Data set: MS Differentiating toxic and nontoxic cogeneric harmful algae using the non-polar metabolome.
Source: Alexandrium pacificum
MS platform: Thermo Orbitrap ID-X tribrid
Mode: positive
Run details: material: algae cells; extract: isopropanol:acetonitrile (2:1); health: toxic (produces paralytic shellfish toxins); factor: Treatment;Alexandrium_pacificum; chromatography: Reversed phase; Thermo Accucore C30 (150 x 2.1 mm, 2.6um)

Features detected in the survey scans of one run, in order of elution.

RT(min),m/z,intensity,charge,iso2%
8.13,1164.917,2.0e6,1,-
8.13,1456.257,1.4e6,1,66
8.13,1482.273,1.3e6,1,60
8.13,924.792,1.0e6,-,-
8.13,1674.463,7.0e5,-,-
8.14,1477.317,3.2e6,1,57
8.14,1451.302,2.9e6,1,63
8.14,854.760,2.8e6,1,19
8.14,1598.432,1.0e6,-,-
8.14,944.770,8.7e5,1,-
8.14,968.855,6.5e5,-,-
8.14,924.800,5.5e5,-,-
8.14,878.781,5.3e5,-,-
8.14,704.629,1.1e6,-,-
8.14,704.640,6.3e5,-,-
8.15,905.836,2.0e6,1,-
8.15,1579.364,1.8e6,1,-
8.15,1553.348,1.6e6,1,67
8.15,726.643,1.4e6,1,91
8.15,873.765,1.3e6,-,-
8.15,1082.911,6.7e5,-,-
8.15,1582.374,6.0e5,-,-
8.16,727.638,3.1e6,1,12
8.16,1529.348,2.3e6,1,56
8.16,1090.904,1.7e6,1,40
8.16,741.654,1.2e6,1,-
8.16,173.448,1.1e6,-,-
8.16,1068.896,7.7e5,1,37
8.16,1584.319,7.4e5,1,49
8.16,1682.414,6.8e5,1,-
8.16,1624.447,6.0e5,1,-
8.17,756.690,4.1e6,1,16
8.17,825.694,2.0e6,-,-
8.17,1024.833,9.4e5,1,-
8.17,849.774,6.9e5,-,-
8.17,1731.426,6.6e5,1,88
8.17,1534.304,6.3e5,1,85
8.17,1004.776,5.2e5,-,-
8.18,904.833,3.4e6,-,-
8.18,742.674,1.3e6,1,-
8.18,1118.911,1.2e6,1,34
8.18,1581.370,1.1e6,-,-
8.18,1132.927,1.1e6,1,38
8.19,1508.288,1.9e6,1,52
8.19,894.812,9.7e5,1,-
8.19,932.807,7.6e5,1,-
8.19,173.449,7.4e5,-,-
8.19,824.751,5.6e5,1,-
8.19,1116.908,5.3e5,-,-
8.20,982.822,2.5e6,1,36
8.20,906.791,2.0e6,1,-
8.20,826.698,1.3e6,-,-
8.20,1202.911,1.2e6,1,54
8.20,1053.788,1.2e6,1,22
8.20,721.557,7.3e5,1,-
8.20,458.420,6.6e5,-,-
8.20,1095.860,6.2e5,1,-
8.21,958.822,2.8e6,1,26
8.21,1190.932,2.7e6,1,-
8.21,1064.885,6.5e5,1,-
8.21,920.828,5.6e5,1,-
8.22,1214.932,1.9e6,1,-
8.22,1088.885,1.8e6,-,-
8.22,1560.317,5.6e5,1,64
8.23,1556.367,1.0e6,1,-
8.23,1794.485,9.2e5,1,-
8.23,1115.904,9.2e5,-,-
8.23,1605.379,5.3e5,1,-
8.24,954.791,3.3e6,1,-
8.24,972.801,2.9e6,1,-
8.24,899.790,1.8e6,-,-
8.24,904.776,1.2e6,1,-
8.24,1800.482,5.8e5,1,-
8.25,1089.889,1.3e6,-,-
8.25,1168.939,7.5e5,-,-
8.25,864.802,1.2e6,-,-
8.25,1650.463,1.2e6,1,31
8.25,1782.474,1.2e6,1,54
8.25,876.782,9.8e5,1,-
8.25,952.823,9.6e5,-,-
8.25,1706.446,9.0e5,1,62
8.25,914.818,6.6e5,1,-
8.25,1733.462,6.6e5,-,-
8.26,1701.491,3.9e6,1,72
8.26,900.802,2.9e6,1,-
8.26,1018.880,2.3e6,1,25
8.26,1166.932,2.0e6,-,-
8.26,1757.466,1.7e6,1,48
8.26,1853.553,1.0e6,1,65
8.26,1832.494,9.3e5,-,-
8.26,551.503,9.0e5,-,-
8.26,976.833,7.0e5,1,-
8.26,1649.460,7.0e5,-,-
8.26,887.781,6.8e5,-,-
8.26,910.786,6.6e5,1,-
8.26,943.715,6.4e5,-,-
8.26,855.744,5.6e5,-,-
8.27,851.710,4.0e6,1,22
8.27,1675.475,3.3e6,1,60
8.27,928.833,1.3e6,1,-
8.27,577.519,8.2e5,1,-
8.27,947.789,7.7e5,-,-
8.27,964.833,7.7e5,1,-
8.27,963.812,6.6e5,1,-
8.28,1775.507,3.1e6,1,-
8.28,978.849,1.9e6,1,-
8.28,173.448,1.4e6,-,-
8.28,875.790,1.2e6,1,40
8.28,1114.901,1.2e6,-,-
8.28,1033.899,9.7e5,1,-
8.28,888.802,7.6e5,1,-
8.28,1735.515,7.3e5,1,108
8.28,573.488,6.2e5,-,-
8.28,1685.496,6.1e5,-,-
8.28,623.503,5.6e5,-,-
8.28,995.729,5.5e5,1,-
8.28,1761.528,5.2e5,1,76
8.29,1167.936,1.8e6,-,-
8.29,1218.955,1.7e6,-,-
8.29,926.853,1.7e6,1,-
8.29,1756.462,1.6e6,-,-
8.29,808.739,1.4e6,1,-
8.29,1806.478,1.3e6,1,88
8.29,1730.447,1.1e6,1,94
8.29,903.821,1.0e6,-,-
8.29,1699.476,9.0e5,1,-
8.29,940.869,7.8e5,1,-
8.29,1833.496,7.4e5,1,47
8.29,1780.463,7.1e5,1,-
8.29,940.833,7.0e5,1,-
8.29,937.796,6.6e5,-,-
8.30,938.817,5.5e5,-,-
8.31,1152.895,2.9e6,1,42
8.31,1008.838,1.3e6,1,25
8.31,782.724,1.1e6,1,-
8.32,958.822,1.9e6,-,-
8.32,1050.849,1.5e6,1,24
8.32,173.449,9.9e5,-,-
8.32,792.781,7.1e5,1,-
8.32,917.699,6.5e5,-,-
8.32,881.779,6.5e5,-,-
8.32,879.886,5.3e5,1,-
8.33,1216.948,3.6e6,1,-
8.33,978.885,1.2e6,1,-
8.34,1221.903,8.6e5,1,-
8.34,913.762,5.7e5,1,-
8.36,834.755,1.1e6,1,15
8.36,1044.896,6.2e5,1,34
8.36,828.744,5.7e5,-,-
8.36,953.757,2.6e6,1,23
8.36,1192.948,2.6e6,1,41
8.36,1032.896,1.4e6,-,-
8.36,1869.504,1.1e6,1,101
8.36,979.772,9.6e5,1,28
8.36,1058.911,5.5e5,1,45
8.37,1243.967,1.6e6,1,-
8.37,1003.773,9.2e5,1,26
8.37,1197.903,6.5e5,1,40
8.39,1142.932,1.2e6,-,-
8.39,413.266,9.8e5,1,-
8.39,1095.856,6.2e5,1,31
8.40,1242.964,1.9e6,-,-
8.41,929.757,2.2e6,1,21
8.41,1126.880,1.7e6,1,33
8.41,968.864,1.1e6,1,31
8.42,877.726,2.5e6,1,-
8.42,942.849,2.2e6,1,-
8.42,994.880,1.9e6,1,26
8.42,903.742,1.3e6,1,23
8.42,1008.895,1.2e6,1,29
8.42,982.880,7.9e5,1,27
8.42,1005.788,7.3e5,1,22
8.42,952.833,6.3e5,1,21
8.42,1145.872,5.3e5,1,-
8.43,956.864,1.6e6,1,-
8.44,880.797,1.8e6,1,14
8.45,750.734,7.0e5,-,-
8.45,936.802,5.3e5,1,-
8.46,860.770,1.5e6,1,-
8.46,877.805,1.2e6,-,-
8.46,820.813,6.3e5,1,-
8.47,1658.446,1.9e6,1,50
8.47,804.745,1.2e6,1,-
8.47,826.767,1.2e6,1,-
8.47,852.793,1.2e6,-,-
8.47,549.488,1.0e6,1,-
8.47,828.744,1.0e6,-,-
8.47,904.833,6.2e5,1,-
8.48,1140.917,1.9e6,1,-
8.48,878.817,1.7e6,1,-
8.48,895.698,8.1e5,1,-
8.48,843.684,5.5e5,1,-
8.48,1632.431,3.1e6,1,83
8.48,1024.833,3.0e6,1,29
8.48,1090.901,1.8e6,1,-
8.48,910.786,1.7e6,1,21
8.48,864.802,1.1e6,1,-
8.48,1213.032,7.0e5,1,-
8.48,863.781,5.3e5,1,-
8.49,1606.415,2.3e6,1,56
